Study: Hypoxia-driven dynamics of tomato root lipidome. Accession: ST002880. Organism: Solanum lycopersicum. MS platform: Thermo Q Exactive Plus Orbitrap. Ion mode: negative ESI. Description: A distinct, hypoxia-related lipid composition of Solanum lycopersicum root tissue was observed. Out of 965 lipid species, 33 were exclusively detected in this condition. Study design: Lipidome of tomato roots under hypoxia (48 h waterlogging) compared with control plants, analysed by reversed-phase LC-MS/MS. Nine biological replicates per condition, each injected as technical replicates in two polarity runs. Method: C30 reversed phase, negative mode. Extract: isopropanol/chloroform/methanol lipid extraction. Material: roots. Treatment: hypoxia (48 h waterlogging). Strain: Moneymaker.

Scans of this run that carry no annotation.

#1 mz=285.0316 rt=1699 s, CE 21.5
252.877, 999
223.027, 30
193.119, 29
158.889, 115
145.165, 28
129.042, 28
112.984, 321
57.934, 23

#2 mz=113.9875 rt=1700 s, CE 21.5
113.988, 227
97.930, 25
69.998, 870
68.994, 999
59.049, 40
57.033, 26

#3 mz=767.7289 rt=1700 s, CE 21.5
767.728, 999
723.740, 37
85.306, 56
85.300, 11
70.529, 32

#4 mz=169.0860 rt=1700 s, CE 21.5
169.086, 307
134.864, 58
125.096, 999
125.059, 72
97.065, 58
71.049, 53
55.906, 42

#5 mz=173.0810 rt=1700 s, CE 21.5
173.081, 999
129.878, 192
112.984, 136
111.080, 565
96.909, 51
76.957, 58
59.012, 93

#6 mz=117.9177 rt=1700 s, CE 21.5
100.924, 220
99.924, 999
68.966, 39

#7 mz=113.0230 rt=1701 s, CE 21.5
68.994, 999

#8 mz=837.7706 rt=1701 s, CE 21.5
837.770, 999
793.779, 42
782.743, 13
288.208, 12
184.866, 10
93.089, 52

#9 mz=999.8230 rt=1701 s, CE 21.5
931.306, 231
908.195, 233
386.284, 244
278.827, 220
105.955, 187
73.072, 182
71.002, 999

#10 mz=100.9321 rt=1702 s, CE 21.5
100.945, 554
100.932, 999
100.924, 433
99.924, 291

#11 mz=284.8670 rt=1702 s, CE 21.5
284.868, 33
252.877, 999
225.749, 23
158.890, 107
112.984, 234
71.022, 128

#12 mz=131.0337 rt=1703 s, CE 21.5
131.034, 691
113.925, 999
99.924, 465
87.044, 975
85.064, 422

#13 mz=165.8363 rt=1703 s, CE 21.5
165.836, 999
114.153, 38

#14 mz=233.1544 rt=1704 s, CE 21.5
233.154, 999
201.940, 44
200.939, 40
188.942, 41
157.196, 16
138.999, 133
112.984, 30
101.987, 14
83.049, 23
73.994, 18
71.992, 15
70.075, 129
70.071, 25

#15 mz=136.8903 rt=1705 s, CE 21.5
136.890, 999
93.044, 74
93.033, 116
63.964, 22

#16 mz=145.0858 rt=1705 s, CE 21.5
145.086, 64
116.927, 26
116.920, 100
115.919, 999
101.932, 23
101.059, 76
100.932, 341
99.924, 22
99.080, 29
83.049, 99

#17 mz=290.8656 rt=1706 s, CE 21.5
290.866, 34
258.904, 26
258.876, 999
164.888, 105
112.984, 30

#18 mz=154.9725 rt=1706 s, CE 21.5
154.972, 26
112.984, 999
101.037, 23
68.994, 182
60.986, 265
58.990, 108

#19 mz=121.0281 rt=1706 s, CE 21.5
121.028, 999
100.753, 19
87.293, 26
77.866, 17
74.830, 17
70.935, 91
70.931, 36
58.803, 17
53.604, 19
51.389, 17

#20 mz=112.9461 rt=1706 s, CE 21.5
68.994, 999

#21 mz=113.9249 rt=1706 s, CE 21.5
113.925, 277
97.930, 27
69.998, 864
68.994, 999
59.048, 30
57.033, 42

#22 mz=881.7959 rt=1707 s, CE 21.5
881.798, 999
319.784, 45
203.984, 50
167.976, 49
112.984, 57
97.980, 58
65.957, 42

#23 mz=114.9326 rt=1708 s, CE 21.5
114.933, 999
99.924, 321
97.930, 55
71.049, 52
68.994, 808

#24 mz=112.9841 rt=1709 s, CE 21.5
112.984, 93
70.081, 34
68.994, 999

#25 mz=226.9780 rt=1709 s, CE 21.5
112.984, 999
68.994, 74

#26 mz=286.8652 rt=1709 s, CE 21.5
254.875, 999
254.854, 22
160.888, 123
112.984, 219

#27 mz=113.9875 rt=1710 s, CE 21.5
113.987, 207
97.930, 42
69.998, 807
68.994, 999
59.049, 37
57.033, 39

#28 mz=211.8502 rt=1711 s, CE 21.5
211.848, 159
180.858, 429
179.858, 999
118.923, 194

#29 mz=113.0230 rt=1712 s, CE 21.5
68.994, 999

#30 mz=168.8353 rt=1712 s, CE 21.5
168.835, 999
125.096, 654
83.048, 40
71.049, 54
71.023, 142
55.017, 28

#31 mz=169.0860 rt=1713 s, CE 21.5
169.086, 288
134.864, 97
125.096, 999
97.065, 39
71.049, 45
61.961, 45

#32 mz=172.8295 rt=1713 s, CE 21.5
172.830, 999
156.893, 56
155.886, 38
139.922, 21
129.878, 64
129.091, 26
112.984, 173
111.080, 293
78.953, 61
76.957, 60
74.879, 20
63.073, 19

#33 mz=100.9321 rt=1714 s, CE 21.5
100.945, 675
100.932, 999
100.924, 422
99.924, 339

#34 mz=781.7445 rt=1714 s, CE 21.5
781.744, 999
737.752, 35
86.863, 56

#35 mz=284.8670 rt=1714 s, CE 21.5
252.877, 999
158.889, 96
112.984, 290

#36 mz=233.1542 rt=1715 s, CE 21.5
233.154, 999
226.125, 12
201.940, 56
200.939, 31
188.942, 40
165.017, 17
159.893, 20
138.999, 128
137.002, 13
114.896, 13
112.984, 48
100.924, 14
90.065, 14
83.049, 36
70.058, 13
52.063, 12

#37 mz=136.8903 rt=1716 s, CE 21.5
136.890, 999
93.044, 28
93.033, 69
70.942, 99
70.938, 33

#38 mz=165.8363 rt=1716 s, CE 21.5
165.836, 999
58.967, 30

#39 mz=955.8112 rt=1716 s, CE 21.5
955.811, 999
911.829, 19
69.923, 9

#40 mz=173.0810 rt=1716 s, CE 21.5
173.081, 999
140.839, 52
129.878, 189
129.090, 49
112.984, 219
111.080, 423
78.953, 76
76.958, 79
54.021, 63

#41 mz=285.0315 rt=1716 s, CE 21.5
252.877, 999
158.889, 75
112.984, 322

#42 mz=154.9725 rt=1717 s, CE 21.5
154.972, 24
112.984, 999
111.080, 23
68.994, 180
60.986, 260
58.990, 135

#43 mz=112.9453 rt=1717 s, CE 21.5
68.994, 999
59.049, 22

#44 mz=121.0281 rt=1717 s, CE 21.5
121.028, 999
111.482, 20
77.202, 22
73.339, 23
70.867, 109
66.590, 19

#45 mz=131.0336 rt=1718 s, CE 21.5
131.034, 369
113.925, 999
112.076, 206
103.880, 200
87.933, 209
87.044, 896
70.972, 962

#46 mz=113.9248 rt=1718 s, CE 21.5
113.925, 271
102.053, 25
97.930, 33
70.013, 197
69.998, 927
68.994, 999
59.049, 56
57.033, 35

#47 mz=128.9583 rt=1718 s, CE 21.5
120.858, 552
114.940, 532
95.869, 512
85.028, 999
84.029, 529

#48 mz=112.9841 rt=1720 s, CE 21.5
112.984, 112
70.083, 26
68.994, 999

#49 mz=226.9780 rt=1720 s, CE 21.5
112.984, 999
68.994, 73

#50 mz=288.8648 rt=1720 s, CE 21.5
288.864, 34
256.875, 999
222.812, 20
162.887, 79
112.984, 22
62.922, 21
51.069, 21

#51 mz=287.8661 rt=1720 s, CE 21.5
287.866, 33
255.876, 999
255.848, 30
193.816, 25
161.889, 114
112.985, 39

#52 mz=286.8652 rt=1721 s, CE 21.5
255.874, 43
254.875, 999
160.888, 82
112.984, 260
96.948, 31
69.979, 91
69.974, 267
69.092, 33
62.906, 28
62.884, 30

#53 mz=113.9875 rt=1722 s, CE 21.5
113.988, 164
97.930, 29
84.019, 21
69.998, 891
68.994, 999
59.049, 58

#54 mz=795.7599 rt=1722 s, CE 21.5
795.760, 999
751.776, 53
255.785, 9
117.082, 8
71.052, 35

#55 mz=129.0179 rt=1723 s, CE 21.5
129.018, 272
85.028, 183
69.997, 235
69.993, 999
61.987, 257

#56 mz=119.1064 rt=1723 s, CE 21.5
101.922, 657
100.925, 999
61.987, 945
55.049, 395

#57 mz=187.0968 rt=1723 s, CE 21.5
187.097, 999
159.893, 363
158.892, 270
143.898, 266
142.897, 176
125.096, 385
115.919, 58
99.924, 48

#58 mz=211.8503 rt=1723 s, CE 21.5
211.849, 151
180.858, 463
179.858, 999
176.879, 23
118.923, 184

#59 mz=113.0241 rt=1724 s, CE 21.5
68.994, 999

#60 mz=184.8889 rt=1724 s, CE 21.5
184.889, 294
156.894, 999
141.091, 674
140.899, 647

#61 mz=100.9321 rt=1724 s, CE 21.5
100.932, 999
71.929, 22
53.079, 24

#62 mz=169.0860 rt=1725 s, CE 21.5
169.086, 283
126.100, 37
125.096, 999
97.065, 36
86.934, 35
71.049, 58
68.930, 50
63.056, 42

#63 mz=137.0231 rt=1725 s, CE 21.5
137.024, 999
93.979, 179
93.044, 501
93.033, 995
82.016, 158
70.898, 554
70.893, 507
